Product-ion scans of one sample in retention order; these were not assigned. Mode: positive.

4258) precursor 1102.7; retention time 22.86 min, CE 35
M/Z  abundance
339.2  58
485.3  229
486.3  169
504.2  45
536.3  43
607.4  105
608.4  66
647.3  286
648.3  192
665.3  999
666.3  664
891.6  101
892.4  111
989.5  46
1043.4  150
1044.5  104
1083.6  201
1084.7  325

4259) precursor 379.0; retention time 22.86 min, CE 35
M/Z  abundance
310.0  282
311.0  999

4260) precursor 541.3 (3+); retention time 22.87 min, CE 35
M/Z  abundance
491.5  103
509.9  141
526.0  41
736.8  999
737.5  160

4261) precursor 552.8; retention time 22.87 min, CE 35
M/Z  abundance
324.2  390
325.2  268
381.0  277
426.4  268
431.3  235
438.6  239
439.3  384
451.4  300
457.1  680
468.1  516
481.2  400
490.2  279
504.5  359
520.7  230
528.0  979
529.6  451
533.4  663
534.2  232
536.4  249
538.4  620
542.0  999
543.4  306

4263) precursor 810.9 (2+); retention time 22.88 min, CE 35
M/Z  abundance
666.1  129
680.1  500
722.6  145
736.6  999
737.5  80
788.1  166
793.2  58
801.8  53
1065.5  85
1164.6  171
1165.6  86
1221.5  60
1222.6  48

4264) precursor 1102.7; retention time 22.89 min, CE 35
M/Z  abundance
339.3  78
485.3  243
486.3  212
504.3  82
514.1  59
599.4  64
607.3  117
608.3  78
647.3  277
648.3  232
665.2  999
666.3  962
746.3  53
891.3  45
892.4  103
893.4  100
971.0  74
989.6  56
1044.4  196
1074.5  43
1083.9  217
1084.7  312

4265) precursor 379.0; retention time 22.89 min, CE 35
M/Z  abundance
310.1  379
311.0  999

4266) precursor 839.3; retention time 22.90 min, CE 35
M/Z  abundance
589.0  44
643.1  57
657.9  141
659.2  137
670.3  104
677.2  72
682.4  40
684.4  46
708.4  190
718.3  58
766.0  65
776.5  63
777.4  98
778.2  89
787.9  43
789.1  67
790.9  122
795.4  42
807.3  124
816.7  105
820.6  101
821.2  999

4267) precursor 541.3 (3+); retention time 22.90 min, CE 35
M/Z  abundance
491.5  113
509.9  101
526.1  68
736.8  999
737.5  144

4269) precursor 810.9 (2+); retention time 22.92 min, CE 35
M/Z  abundance
666.2  146
680.1  470
680.9  64
722.4  72
723.1  81
736.6  999
737.5  96
788.1  218
793.3  71
1065.5  64
1066.5  45
1164.5  162
1165.6  95
1221.6  67
1222.6  44

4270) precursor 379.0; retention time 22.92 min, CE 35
M/Z  abundance
310.0  275
311.0  999

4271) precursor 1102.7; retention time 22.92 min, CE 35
M/Z  abundance
485.3  259
486.3  144
487.4  66
504.3  60
607.4  112
608.4  65
647.3  241
648.3  237
665.4  999
666.4  624
892.6  127
970.5  60
971.5  52
988.7  47
1043.5  90
1044.5  181
1083.8  142
1084.7  337

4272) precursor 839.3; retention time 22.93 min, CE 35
M/Z  abundance
493.6  96
627.2  76
641.2  143
659.0  681
676.6  272
700.4  201
707.9  80
709.4  483
713.5  113
726.8  162
741.9  94
764.9  359
765.8  230
776.2  282
778.7  219
789.3  138
796.5  108
807.3  142
810.3  496
816.6  92
817.5  130
821.1  999

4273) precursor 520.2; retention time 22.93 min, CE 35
M/Z  abundance
288.1  50
373.2  999
391.3  146
502.3  77

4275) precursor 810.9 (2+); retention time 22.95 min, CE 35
M/Z  abundance
308.3  59
666.1  250
680.1  872
680.9  139
722.4  142
723.1  95
727.7  103
736.3  986
737.0  999
788.1  325
788.9  54
793.2  185
794.1  58
801.6  57
994.5  69
995.5  50
1065.5  157
1066.5  65
1164.6  329
1165.6  195
1221.6  122
1222.7  65

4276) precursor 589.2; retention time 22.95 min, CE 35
M/Z  abundance
188.9  96
237.0  86
241.5  83
245.9  64
265.5  70
311.3  708
315.2  123
323.1  580
335.2  443
347.3  214
359.4  60
365.0  78
401.1  142
419.2  125
430.9  63
459.2  71
460.2  103
504.9  61
523.2  368
541.2  566
559.0  999
571.3  669

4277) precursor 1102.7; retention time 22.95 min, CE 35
M/Z  abundance
339.3  68
357.4  44
391.3  47
485.2  296
486.3  283
487.3  70
607.3  87
608.3  86
647.3  325
648.4  305
665.3  999
666.3  788
891.5  83
892.4  101
893.4  88
970.4  60
971.5  54
989.4  58
1043.4  99
1044.5  198
1083.6  172
1084.7  431

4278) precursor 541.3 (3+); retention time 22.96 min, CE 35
M/Z  abundance
491.6  111
497.9  55
509.8  93
525.9  48
736.7  999
737.4  108

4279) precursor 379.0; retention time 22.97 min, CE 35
M/Z  abundance
310.0  302
311.0  999

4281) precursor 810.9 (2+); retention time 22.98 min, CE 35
M/Z  abundance
666.1  132
680.1  515
722.7  127
736.6  999
737.5  97
788.2  191
793.7  73
1065.5  72
1066.6  40
1164.6  184
1165.6  66
1221.5  62
1222.5  44

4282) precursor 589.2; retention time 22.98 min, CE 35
M/Z  abundance
175.1  46
229.3  54
311.2  431
323.2  507
325.2  43
335.2  121
347.2  131
353.2  45
365.2  42
377.1  62
401.0  99
419.2  75
435.0  53
505.0  82
523.2  298
535.1  53
541.3  249
559.1  999
571.0  49

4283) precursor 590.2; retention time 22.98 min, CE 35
M/Z  abundance
203.2  58
229.4  74
251.4  78
279.5  73
291.3  59
292.1  94
304.3  63
311.1  156
312.3  268
323.1  170
324.3  489
335.5  70
342.2  118
377.3  72
402.3  102
436.0  62
506.1  188
523.1  65
524.2  395
542.1  468
560.1  999
572.3  209

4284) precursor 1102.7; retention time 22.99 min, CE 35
M/Z  abundance
339.2  92
340.3  47
372.3  58
485.3  227
486.3  247
504.4  56
607.3  135
608.4  61
632.4  51
647.4  275
648.3  315
665.3  999
666.3  995
833.9  52
892.4  165
893.5  56
971.5  94
989.6  54
1043.5  56
1044.5  257
1083.8  117
1084.8  494

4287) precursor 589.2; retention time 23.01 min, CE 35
M/Z  abundance
229.2  52
311.2  404
323.2  401
335.2  125
341.1  73
347.2  66
377.2  60
401.1  98
419.2  68
505.2  109
523.1  173
541.2  283
559.2  999
571.1  52

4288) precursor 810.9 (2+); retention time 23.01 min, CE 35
M/Z  abundance
666.0  103
680.1  460
681.0  49
722.7  125
727.8  45
736.6  999
737.5  89
788.2  175
793.3  65
994.4  52
1065.5  68
1164.5  202
1165.6  83
1221.5  64
1222.7  41

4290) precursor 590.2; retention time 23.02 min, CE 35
M/Z  abundance
230.1  42
292.3  62
311.3  112
312.1  241
323.2  333
324.3  417
326.2  43
336.2  46
342.1  43
348.0  45
362.0  45
377.1  43
402.2  110
420.1  59
438.0  66
488.3  40
506.3  142
523.5  44
524.1  292
542.2  166
560.1  999
572.2  71

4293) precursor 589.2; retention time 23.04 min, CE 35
M/Z  abundance
229.1  43
291.3  73
311.2  398
315.3  56
321.4  45
323.1  515
325.2  40
333.1  75
335.2  111
341.2  72
347.2  40
365.1  46
383.2  43
401.3  142
419.3  54
434.9  58
505.4  80
523.1  254
541.2  286
559.2  999
571.0  56

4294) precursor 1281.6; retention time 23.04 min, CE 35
M/Z  abundance
1243.0  999

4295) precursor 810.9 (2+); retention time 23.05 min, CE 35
M/Z  abundance
666.1  278
679.8  496
680.5  516
722.6  201
723.5  41
727.3  47
728.1  80
736.3  999
737.0  907
788.1  367
789.1  51
792.8  45
793.5  102
801.6  63
994.5  65
1065.5  139
1066.5  60
1164.5  304
1165.5  135
1166.6  45
1221.6  130
1222.6  91

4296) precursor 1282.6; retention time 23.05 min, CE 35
M/Z  abundance
815.6  322
985.1  280
988.0  96
1086.2  999

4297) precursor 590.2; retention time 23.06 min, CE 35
M/Z  abundance
242.1  55
311.4  147
312.3  224
323.2  115
324.3  161
334.4  57
348.2  66
384.1  67
420.7  54
438.1  85
506.2  46
511.1  68
524.3  56
542.1  204
560.0  999

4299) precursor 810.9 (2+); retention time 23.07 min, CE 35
M/Z  abundance
666.1  131
679.9  318
680.5  246
722.7  99
736.6  999
737.6  78
787.9  133
788.7  99
793.6  62
801.6  56
1065.6  73
1066.5  43
1164.6  184
1165.6  93
1221.6  63
1222.6  54

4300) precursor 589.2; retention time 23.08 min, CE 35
M/Z  abundance
241.3  75
277.2  63
291.2  242
311.2  463
315.0  107
323.1  559
335.1  172
341.1  108
345.3  71
365.2  82
377.4  120
379.0  54
399.1  58
401.3  75
419.1  60
428.2  96
504.8  62
523.3  409
541.0  156
559.1  999
571.3  61
580.0  112

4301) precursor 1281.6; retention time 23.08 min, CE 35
M/Z  abundance
553.5  999

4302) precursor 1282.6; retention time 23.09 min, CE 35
M/Z  abundance
1150.5  276
1249.4  999
1263.6  85

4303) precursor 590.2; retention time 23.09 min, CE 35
M/Z  abundance
272.4  114
312.3  315
323.1  179
323.9  143
326.1  157
340.3  144
366.3  547
375.9  202
384.5  258
391.4  115
402.6  304
418.2  125
458.0  197
471.3  217
506.5  254
522.2  190
524.1  409
529.3  417
542.5  234
560.2  999
572.1  419
574.3  128

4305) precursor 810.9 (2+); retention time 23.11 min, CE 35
M/Z  abundance
666.1  85
679.8  262
680.5  218
722.6  124
736.6  999
737.5  99
788.1  123
793.2  64
1065.5  68
1066.5  43
1164.5  166
1165.6  84
1221.5  56

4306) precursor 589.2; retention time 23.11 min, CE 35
M/Z  abundance
175.2  69
263.2  67
278.9  58
291.3  144
308.1  56
309.3  62
311.1  313
323.2  435
333.4  61
335.5  65
347.3  56
364.4  142
377.5  71
401.2  308
419.1  180
435.0  91
505.0  178
523.1  301
541.3  267
545.3  51
559.0  999
571.8  88

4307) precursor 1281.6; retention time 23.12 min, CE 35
M/Z  abundance
616.2  999
1084.5  402

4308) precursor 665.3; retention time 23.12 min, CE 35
M/Z  abundance
299.2  49
315.3  67
401.1  50
464.3  484
490.2  54
508.2  162
585.4  128
603.2  76
621.2  582
629.3  128
647.2  999

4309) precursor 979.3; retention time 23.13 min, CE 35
M/Z  abundance
330.9  147
332.2  201
339.0  140
347.1  999
359.4  58
399.5  67
479.3  104
491.3  56
596.0  175
703.0  81
787.4  103
807.3  55
810.6  226
846.9  608
856.9  82
909.3  460
925.0  166
931.0  162
934.3  75
938.9  106
940.7  124
961.7  213

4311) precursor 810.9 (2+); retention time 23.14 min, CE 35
M/Z  abundance
666.0  120
679.7  224
680.4  204
681.0  50
722.4  81
723.0  58
736.6  999
737.5  58
788.1  183
793.2  83
1065.6  89
1164.6  151
1165.6  96
1221.5  66

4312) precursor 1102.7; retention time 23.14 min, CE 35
M/Z  abundance
339.2  53
372.3  44
485.3  209
486.3  218
504.4  81
514.2  50
607.4  95
608.4  63
647.2  334
648.3  193
665.3  999
666.3  673
834.2  41
891.4  44
892.3  93
893.4  51
970.6  45
1043.5  132
1044.6  183
1074.7  40
1083.7  232
1084.7  342

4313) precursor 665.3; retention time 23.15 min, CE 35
M/Z  abundance
315.2  55
464.4  445
490.2  50
508.1  136
585.2  138
603.3  78
621.3  524
629.2  121
647.2  999

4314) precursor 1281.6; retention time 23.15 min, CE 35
M/Z  abundance
1257.4  999

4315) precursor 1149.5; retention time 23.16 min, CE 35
M/Z  abundance
590.2  829
811.0  560
973.3  999

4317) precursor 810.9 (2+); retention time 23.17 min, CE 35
M/Z  abundance
666.1  152
680.1  556
680.9  46
722.6  155
727.7  70
736.6  999
737.5  85
787.9  110
788.6  101
793.3  92
994.4  47
1065.5  62
1164.6  200
1165.5  96
1221.6  77

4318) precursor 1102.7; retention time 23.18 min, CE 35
M/Z  abundance
339.2  73
485.3  233
486.3  276
487.4  80
504.1  52
607.5  72
608.3  81
633.3  51
638.4  58
647.4  256
648.3  266
665.3  880
666.3  999
745.7  47
746.5  55
875.5  48
892.4  142
893.4  69
971.4  117
1044.3  393
1083.7  86
1084.6  469

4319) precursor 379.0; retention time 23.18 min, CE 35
M/Z  abundance
310.0  284
311.0  999

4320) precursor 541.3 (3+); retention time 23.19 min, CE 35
M/Z  abundance
491.5  92
498.2  41
510.0  81
525.5  47
680.4  66
736.8  999
737.5  120

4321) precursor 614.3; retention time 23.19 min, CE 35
M/Z  abundance
295.0  176
308.1  316
400.3  270
401.4  109
410.1  167
416.0  154
441.5  143
446.3  455
451.0  442
451.8  383
474.4  169
500.7  277
526.3  258
556.1  181
564.5  123
567.0  999
583.6  207
591.3  254
595.9  606
596.6  548
597.4  719
604.9  179

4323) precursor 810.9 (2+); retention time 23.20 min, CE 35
M/Z  abundance
666.1  133
680.1  476
680.9  67
722.8  173
736.6  999
737.5  91
788.1  158
793.3  83
801.7  53
1065.5  60
1164.6  169
1165.6  88
1221.5  57
1222.5  43

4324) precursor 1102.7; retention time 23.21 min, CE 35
M/Z  abundance
339.2  69
485.3  154
486.4  176
504.2  72
607.4  107
608.4  70
647.3  236
648.3  191
665.2  999
666.2  679
891.3  75
892.5  102
893.5  46
970.5  77
971.5  62
1043.4  99
1044.5  166
1083.7  133
1084.6  348

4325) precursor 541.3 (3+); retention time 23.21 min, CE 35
M/Z  abundance
491.5  133
509.8  75
525.8  55
680.3  56
736.8  999
737.4  80

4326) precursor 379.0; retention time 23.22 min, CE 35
M/Z  abundance
310.1  441
311.0  999

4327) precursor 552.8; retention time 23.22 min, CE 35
M/Z  abundance
324.2  577
417.2  479
425.8  787
437.3  499
455.4  530
457.0  863
461.0  386
466.3  810
468.0  871
472.6  792
473.6  330
481.2  396
490.9  375
503.9  266
520.1  274
529.6  711
532.1  297
532.9  341
534.0  544
536.4  272
541.9  999
544.2  306

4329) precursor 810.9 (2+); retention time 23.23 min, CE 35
M/Z  abundance
666.1  238
671.8  42
680.1  780
681.1  52
722.6  181
723.5  47
728.1  98
736.3  999
737.0  815
788.1  297
793.3  102
794.1  57
801.8  59
1065.5  118
1066.5  58
1164.5  287
1165.6  150
1166.7  43
1221.6  122
1222.6  57

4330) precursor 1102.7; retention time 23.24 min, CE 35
M/Z  abundance
339.1  81
372.3  41
485.3  197
486.3  135
504.3  57
607.2  79
608.3  50
632.5  52
647.3  287
648.4  147
665.3  999
666.3  559
892.5  83
893.5  50
970.5  51
971.5  49
1043.5  119
1044.5  190
1083.6  178
1084.6  292

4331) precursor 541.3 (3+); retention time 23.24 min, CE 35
M/Z  abundance
491.7  165
509.9  101
525.8  46
680.4  69
736.8  999
737.5  172

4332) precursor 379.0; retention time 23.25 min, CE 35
M/Z  abundance
310.1  356
311.1  999

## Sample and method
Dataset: Comparison of leaf metabolites among spinach varieties 2
